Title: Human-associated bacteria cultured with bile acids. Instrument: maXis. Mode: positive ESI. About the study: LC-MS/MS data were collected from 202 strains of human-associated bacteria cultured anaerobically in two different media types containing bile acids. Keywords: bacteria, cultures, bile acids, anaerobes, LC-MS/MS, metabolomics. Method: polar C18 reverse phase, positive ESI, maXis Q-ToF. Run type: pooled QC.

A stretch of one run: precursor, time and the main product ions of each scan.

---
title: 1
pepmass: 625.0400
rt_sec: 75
peaks:
  623.0314: 18
  622.0287: 100
  558.0196: 4
  541.0095: 2
  540.0067: 13
  478.9857: 1
  477.9897: 4
  475.9980: 2
  455.9854: 3
  415.9730: 1
  413.9740: 2
  393.9693: 2
  331.9539: 1
  289.9471: 1

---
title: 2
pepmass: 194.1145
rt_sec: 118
peaks:
  168.0158: 6
  160.9954: 7
  150.9880: 7
  147.1031: 6
  135.0439: 100
  133.0676: 7
  133.0043: 6
  132.0052: 9
  116.9371: 7
  107.9573: 9
  107.0485: 98
  105.0419: 9
  92.9001: 6
  84.9581: 7

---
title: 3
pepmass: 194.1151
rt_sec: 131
peaks:
  194.1164: 6
  170.9597: 8
  150.0127: 6
  148.1114: 9
  145.9267: 6
  145.0331: 8
  141.9738: 11
  135.0446: 100
  129.9418: 6
  124.1020: 9
  107.0487: 99
  99.0001: 7
  97.9689: 9
  84.9578: 10

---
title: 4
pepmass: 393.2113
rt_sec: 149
peaks:
  393.2072: 100
  374.7708: 12
  326.8571: 7
  306.9906: 8
  306.1162: 8
  304.8951: 9
  299.6994: 7
  298.9193: 7
  268.9301: 7
  252.9162: 7
  247.9389: 7
  232.9322: 9
  157.0224: 10
  84.0774: 7

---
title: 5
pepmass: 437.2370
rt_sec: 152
peaks:
  437.2358: 100
  367.9587: 10
  358.8298: 9
  316.2305: 12
  292.9482: 8
  289.3368: 8
  276.8632: 7
  274.9404: 7
  273.8943: 7
  270.8700: 7
  194.0034: 8
  163.0711: 7
  129.1051: 7
  99.9849: 8

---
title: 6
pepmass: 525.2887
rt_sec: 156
peaks:
  525.2894: 100
  480.8650: 8
  450.3484: 8
  402.8427: 7
  382.9313: 10
  356.7231: 9
  342.8619: 10
  323.3825: 7
  284.8864: 12
  264.8921: 9
  264.1383: 7
  262.9312: 13
  254.8752: 7
  236.1851: 13

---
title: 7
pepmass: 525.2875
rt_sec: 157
peaks:
  525.2864: 100
  504.7519: 9
  474.8018: 9
  432.9556: 9
  423.3590: 11
  412.8560: 11
  352.1299: 10
  335.0457: 9
  318.8798: 9
  276.8907: 11
  235.1615: 11
  187.9692: 9
  175.1165: 15
  132.9821: 14

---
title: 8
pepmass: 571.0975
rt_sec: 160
peaks:
  569.3180: 1
  363.0126: 2
  326.9935: 2
  303.0688: 5
  302.0751: 13
  301.0730: 100
  295.0114: 1
  294.0165: 2
  293.0138: 17
  279.0915: 4
  226.0253: 3
  204.0408: 2
  156.0115: 2
  124.0876: 2

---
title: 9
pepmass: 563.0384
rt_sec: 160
peaks:
  363.0115: 35
  346.0009: 11
  344.9987: 24
  326.9917: 12
  308.9795: 22
  295.0088: 10
  294.0190: 27
  293.0139: 100
  279.0905: 54
  271.0295: 8
  204.0436: 25
  156.0113: 45
  124.0870: 10
  108.0431: 9

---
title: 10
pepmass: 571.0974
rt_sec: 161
peaks:
  363.0096: 4
  345.0014: 3
  311.0261: 2
  303.0706: 6
  302.0739: 11
  301.0735: 100
  294.0172: 2
  293.0144: 14
  279.0929: 9
  226.0258: 3
  204.0408: 2
  186.0334: 2
  156.0126: 3
  124.0859: 3

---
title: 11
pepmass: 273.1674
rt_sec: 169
peaks:
  273.1696: 100
  234.9571: 17
  202.9306: 11
  191.0910: 9
  178.9275: 12
  158.9274: 13
  156.0089: 12
  140.9152: 9
  110.0719: 8
  108.0716: 8
  108.0440: 30
  93.0516: 12
  84.9586: 9
  83.9552: 10

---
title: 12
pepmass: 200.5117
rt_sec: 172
peaks:
  187.9741: 15
  186.1308: 11
  185.9749: 100
  169.9633: 16
  168.0859: 12
  167.9646: 28
  162.9774: 11
  156.0112: 57
  140.0177: 11
  108.0437: 78
  107.0598: 17
  93.0571: 13
  92.0510: 30
  89.9401: 11

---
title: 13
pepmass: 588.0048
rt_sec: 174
peaks:
  378.9975: 11
  376.9969: 16
  360.9885: 14
  340.9796: 12
  322.0031: 10
  313.9997: 8
  308.9967: 11
  308.0072: 18
  307.0016: 100
  288.0185: 11
  285.0208: 44
  156.0110: 58
  108.0430: 9
  92.0498: 8

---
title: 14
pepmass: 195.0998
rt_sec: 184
peaks:
  174.9866: 4
  160.9818: 6
  159.9899: 7
  156.9604: 6
  154.0724: 4
  136.0479: 5
  135.0433: 100
  117.0711: 6
  108.9961: 5
  108.0559: 6
  107.0501: 19
  82.0647: 5
  80.9440: 5
  79.0558: 4

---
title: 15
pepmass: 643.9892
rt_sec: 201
peaks:
  640.3448: 60
  602.9985: 64
  599.2142: 67
  531.7615: 53
  508.8939: 58
  474.9252: 64
  449.9676: 62
  449.1688: 54
  413.2434: 72
  370.9877: 64
  333.0769: 79
  215.0012: 69
  194.9524: 100
  171.0826: 71

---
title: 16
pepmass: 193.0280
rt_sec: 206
peaks:
  186.9397: 6
  179.9677: 6
  174.9839: 5
  171.9610: 6
  171.0291: 5
  168.0393: 6
  152.0810: 6
  135.0443: 100
  123.9670: 8
  108.0527: 13
  107.0491: 47
  98.9813: 11
  84.9594: 11
  79.0519: 6

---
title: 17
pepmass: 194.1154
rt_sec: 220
peaks:
  194.1159: 14
  176.0326: 7
  174.9504: 7
  170.9639: 8
  149.0092: 11
  139.0090: 8
  136.0468: 9
  135.0443: 100
  133.0500: 6
  128.9393: 6
  123.0917: 6
  114.9481: 7
  107.0475: 91
  98.0584: 8

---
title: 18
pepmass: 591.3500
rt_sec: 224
peaks:
  498.0016: 2
  443.1264: 2
  438.8790: 2
  312.7901: 2
  280.1983: 2
  279.1924: 11
  278.1900: 100
  242.9867: 2
  234.1384: 6
  233.1356: 17
  199.9427: 2
  191.0833: 2
  120.0828: 2
  91.0534: 5

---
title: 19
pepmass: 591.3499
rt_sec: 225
peaks:
  508.8358: 2
  337.8180: 3
  280.1964: 2
  279.1953: 25
  278.1895: 100
  241.0369: 2
  234.1352: 9
  233.1344: 13
  218.1153: 3
  191.0854: 3
  178.0079: 2
  133.0847: 2
  117.0679: 3
  105.0693: 3

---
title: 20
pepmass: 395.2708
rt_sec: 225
peaks:
  387.1201: 7
  310.1660: 7
  300.9803: 11
  288.0862: 8
  268.0112: 7
  259.9431: 9
  198.9862: 9
  178.9415: 9
  172.9936: 9
  167.0224: 7
  154.8966: 9
  142.0162: 8
  119.0895: 8
  118.0852: 100

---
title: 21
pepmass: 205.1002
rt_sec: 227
peaks:
  205.1034: 55
  203.0847: 100
  202.0809: 39
  190.0758: 28
  189.0679: 13
  167.0727: 8
  164.9464: 8
  157.0160: 9
  150.8988: 10
  145.9429: 11
  128.0625: 11
  117.0714: 11
  105.0707: 8
  84.9602: 16

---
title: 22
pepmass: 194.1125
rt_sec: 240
peaks:
  177.0223: 7
  167.0284: 7
  153.0684: 6
  150.9748: 7
  150.8934: 6
  149.0109: 7
  141.0173: 8
  136.0521: 8
  135.0936: 7
  135.0432: 100
  112.0740: 7
  107.0478: 62
  84.9593: 14
  83.0601: 7

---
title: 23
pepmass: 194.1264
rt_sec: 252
peaks:
  184.9165: 9
  182.0436: 9
  181.9746: 8
  178.1343: 7
  136.0437: 13
  135.0818: 9
  135.0456: 100
  133.9510: 7
  121.1072: 10
  119.0682: 7
  116.9705: 7
  107.0479: 86
  99.0027: 10
  82.0134: 8

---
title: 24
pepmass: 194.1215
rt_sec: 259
peaks:
  162.9217: 6
  161.0089: 9
  160.9897: 8
  151.0634: 6
  151.0077: 8
  136.0465: 11
  135.0451: 100
  132.0080: 5
  130.0128: 10
  107.0481: 67
  104.0109: 8
  97.9915: 7
  97.9689: 6
  90.9030: 6

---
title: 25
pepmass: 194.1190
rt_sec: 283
peaks:
  194.1217: 14
  176.9391: 8
  170.9666: 7
  151.0680: 15
  140.9511: 10
  136.0504: 8
  135.0449: 100
  132.0645: 5
  131.9722: 10
  107.0487: 80
  105.0710: 8
  91.0531: 7
  84.9591: 8

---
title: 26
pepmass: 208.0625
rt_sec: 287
peaks:
  202.8424: 48
  188.0458: 31
  187.0993: 37
  184.1142: 49
  174.9850: 31
  160.9892: 28
  160.0245: 26
  151.0349: 29
  140.0686: 25
  131.0022: 35
  110.9729: 26
  84.9598: 100
  81.0695: 35
  80.9467: 33

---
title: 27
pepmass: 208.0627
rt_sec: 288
peaks:
  197.0530: 50
  176.9709: 43
  170.9664: 49
  162.1118: 39
  149.0576: 93
  144.0693: 51
  131.0074: 64
  120.0810: 50
  110.0606: 53
  102.9676: 83
  98.9857: 46
  97.9695: 50
  84.9593: 100
  81.0677: 40

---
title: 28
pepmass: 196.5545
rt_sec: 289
peaks:
  191.1259: 50
  184.1255: 52
  176.9781: 26
  174.9748: 25
  162.0509: 31
  161.9575: 33
  152.9308: 25
  135.0407: 100
  126.0860: 41
  107.0486: 67
  105.0331: 39
  100.0791: 37
  91.0585: 46
  77.0373: 34

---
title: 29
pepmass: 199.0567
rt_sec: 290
peaks:
  184.1145: 100
  175.9704: 22
  170.0780: 25
  158.9684: 26
  153.0667: 30
  139.0064: 26
  131.9966: 23
  122.9497: 27
  114.9145: 22
  107.9682: 30
  107.9513: 25
  102.9464: 23
  91.0537: 51
  83.0464: 26

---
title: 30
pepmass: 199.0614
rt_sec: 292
peaks:
  194.0932: 41
  184.1144: 100
  176.9818: 39
  163.0367: 65
  155.9960: 39
  154.0284: 53
  149.0109: 54
  148.9242: 39
  141.0748: 55
  139.1188: 45
  114.9583: 43
  97.9909: 33
  91.0531: 55
  84.9571: 38
